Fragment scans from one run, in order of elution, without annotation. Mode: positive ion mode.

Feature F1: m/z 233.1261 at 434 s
tall, > 25 %: m/z 128.0439
medium, 5–25 %: m/z 105.1050 113.9940 121.1166 146.0551 191.7834 204.9202 207.8902 217.0981

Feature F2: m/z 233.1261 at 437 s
tall, > 25 %: m/z 122.9845 132.9055 162.0567
medium, 5–25 %: m/z 123.0891 133.0981
short, ≤ 5 %: m/z 128.0968 133.1378 207.0774 218.7986 227.7383

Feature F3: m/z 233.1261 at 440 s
tall, > 25 %: m/z 119.0810 152.8588 193.0358
medium, 5–25 %: m/z 168.1044 188.9865 200.0691 200.1913 208.9960

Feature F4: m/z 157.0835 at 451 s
tall, > 25 %: m/z 101.0338 103.0503 130.0666
medium, 5–25 %: m/z 134.8988

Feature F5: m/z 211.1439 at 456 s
tall, > 25 %: m/z 109.0910 114.0855 115.0524 122.9928 138.1251 154.0760 155.1557 166.0509 166.1163 195.1239
medium, 5–25 %: m/z 108.0776 114.1103 116.9332 137.0696 143.0121 153.0560 155.1922 200.0365

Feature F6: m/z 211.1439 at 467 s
tall, > 25 %: m/z 101.0360 109.0639 114.0902 121.0588 123.0793 131.9285 134.0514 138.1241 139.1323 153.0648 154.0694 166.1198 183.1466 194.1120 211.1416
medium, 5–25 %: m/z 109.1061 110.0524 156.1885

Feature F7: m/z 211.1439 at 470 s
tall, > 25 %: m/z 108.0776 114.0887 138.1264 139.1313 151.0905 155.1532 166.1226 211.1407
medium, 5–25 %: m/z 100.0374 109.1501 125.0660 132.9023 137.0766 153.0692 156.1629 183.1489
short, ≤ 5 %: m/z 100.0968 110.0624

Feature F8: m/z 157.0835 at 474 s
tall, > 25 %: m/z 116.9734 155.0567
medium, 5–25 %: m/z 101.9412 112.9816 117.0514 130.0707 143.8570
short, ≤ 5 %: m/z 110.9703 138.0089

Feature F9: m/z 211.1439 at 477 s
tall, > 25 %: m/z 109.0802 138.1264 144.0753 154.0636 177.1026 183.1506 211.1404
medium, 5–25 %: m/z 110.0648 113.0242 114.0886 120.0846 133.0532 139.1352 142.0751 153.0631 155.1644 182.9479 184.1595

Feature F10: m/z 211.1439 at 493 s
tall, > 25 %: m/z 112.0276 114.0902 138.1291 153.0611 183.1533
medium, 5–25 %: m/z 100.0991 108.0792 110.0586 110.0932 127.0873 129.9889 130.0740 154.0726 155.0761 184.1541 187.1347 209.1270
short, ≤ 5 %: m/z 136.9775

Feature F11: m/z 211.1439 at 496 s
tall, > 25 %: m/z 110.0898 111.0635 114.0877 138.1262 139.1255 154.0734 183.1491 211.1478
medium, 5–25 %: m/z 109.0407 109.0862 125.0711 129.0486 130.9441 137.0721 137.1071 140.1494 146.0894 155.1501

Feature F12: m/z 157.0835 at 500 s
tall, > 25 %: m/z 118.3785 118.6950 120.7429 143.8084 153.8033

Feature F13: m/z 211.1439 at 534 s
tall, > 25 %: m/z 108.0823 114.0861 115.0224 118.0778 135.0910 138.1219 140.0426 141.0492 150.0492 153.0629 167.0576 168.1393 183.1479 209.1326
medium, 5–25 %: m/z 100.0632 113.0310 127.0898 138.1477

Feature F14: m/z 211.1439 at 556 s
tall, > 25 %: m/z 114.0911 122.0856 125.0678 134.1021 139.1290 183.1474 194.1221
medium, 5–25 %: m/z 105.9430 125.1422 138.1388 141.8707 142.9599 142.9936 153.0754 165.0754 178.9964
short, ≤ 5 %: m/z 177.7881

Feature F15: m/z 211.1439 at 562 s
tall, > 25 %: m/z 108.0765 114.0913 211.1418
medium, 5–25 %: m/z 103.0583 108.9621 111.0612 114.0373 125.0710 135.9772 138.1266 150.0122 154.0705 168.1575 168.1952 172.1657 184.1497
short, ≤ 5 %: m/z 159.8315 171.1409

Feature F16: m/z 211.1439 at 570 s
tall, > 25 %: m/z 113.0728 128.0666 137.0683 138.1251 154.0691 155.1441
medium, 5–25 %: m/z 111.0660 113.0365 137.0936 139.0361 139.1326 153.0579 167.1457 177.1024 181.1413 183.1469 185.0443 194.1191

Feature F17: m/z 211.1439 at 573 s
tall, > 25 %: m/z 100.0676 106.0680 111.0615 127.0836 138.1252 153.0595 167.0587
medium, 5–25 %: m/z 103.0502 105.0664 108.0773 109.0484 110.0600 111.0983 139.1312 152.0652 154.0722 168.0724 194.0807

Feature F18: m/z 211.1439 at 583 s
tall, > 25 %: m/z 114.0917 138.1275 154.0695 211.1416
medium, 5–25 %: m/z 102.0490 109.0747 110.0524 115.0903 125.0724 127.0841 128.0450 133.0848 139.1313 150.1137 156.1387 167.0560 183.1489 184.1544

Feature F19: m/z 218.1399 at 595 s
tall, > 25 %: m/z 106.0420 133.0516 150.0777
medium, 5–25 %: m/z 108.0581 123.0641 134.0449 151.0829 162.0757 173.1084
short, ≤ 5 %: m/z 108.9817 109.0599 130.9505 134.9039 135.0693 150.9249

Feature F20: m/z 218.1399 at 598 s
tall, > 25 %: m/z 106.0402 133.0497 150.0767
medium, 5–25 %: m/z 107.0531 108.0556 123.0683 151.0774 162.0799 163.0790
short, ≤ 5 %: m/z 118.0691 134.0537 139.0064 173.2177

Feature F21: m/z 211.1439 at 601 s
tall, > 25 %: m/z 112.1023 114.0875 119.0700 127.0839 138.1274 139.1210 149.0998 153.0612 166.1223 183.1429
medium, 5–25 %: m/z 103.0545 107.0568 109.0665 110.0622 133.0534 140.0472 153.1400 155.0652

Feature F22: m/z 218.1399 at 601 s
tall, > 25 %: m/z 103.0530 106.0381 123.0675 133.0466 136.8735 141.0337 144.0761 150.0747
medium, 5–25 %: m/z 108.0546 132.0040 135.0658 140.0432 162.0739
short, ≤ 5 %: m/z 106.0874 121.0689 123.1274 136.9175 150.1622

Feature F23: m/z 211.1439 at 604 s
tall, > 25 %: m/z 100.0717 119.0828 123.0889 153.0619 183.0657 194.1117 211.1430
medium, 5–25 %: m/z 108.0776 108.9545 113.9627 115.0427 138.1270 139.1244 139.9811 141.0368 147.0435 148.8633 165.1315

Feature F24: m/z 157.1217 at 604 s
tall, > 25 %: m/z 129.0555
medium, 5–25 %: m/z 113.9620
short, ≤ 5 %: m/z 116.8702 118.9651

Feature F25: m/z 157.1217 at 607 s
tall, > 25 %: m/z 109.0987 114.1410 123.1338 129.0832 155.0126

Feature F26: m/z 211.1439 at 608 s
tall, > 25 %: m/z 124.0118 125.0275 139.0431 139.0724 155.1574 166.0549 168.0713 169.1407
medium, 5–25 %: m/z 100.0718 110.9418 113.8496 114.0924 121.1026 134.0459 153.0560 154.0699 166.1294 168.1191

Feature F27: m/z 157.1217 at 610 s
tall, > 25 %: m/z 123.0481 130.0606 139.1172
medium, 5–25 %: m/z 150.0909

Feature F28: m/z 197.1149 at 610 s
tall, > 25 %: m/z 110.0949 115.9817 121.9836
medium, 5–25 %: m/z 106.0564 114.1287 116.9711 128.1685 140.8404 166.0655 191.0982
short, ≤ 5 %: m/z 111.0361

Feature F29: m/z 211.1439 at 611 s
tall, > 25 %: m/z 103.0506 108.0806 112.0522 113.8690 114.0893 138.1295 146.9896 154.0758 167.1586 184.1561 195.0810
medium, 5–25 %: m/z 110.9703 112.0741 138.1756 142.9467 145.1931 153.0605 184.8297

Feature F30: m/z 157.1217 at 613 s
tall, > 25 %: m/z 113.0266 118.4316
medium, 5–25 %: m/z 103.6753 104.4537 118.4531 129.9544 130.2171 133.5102 143.3808

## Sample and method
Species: Salinispora
MS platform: 6520 Quadrupole Time-of-Flight LC/MS
Study: Molecular networking and pattern-based genome mining improves discovery of biosynthetic gene clusters and their products from Salinispora
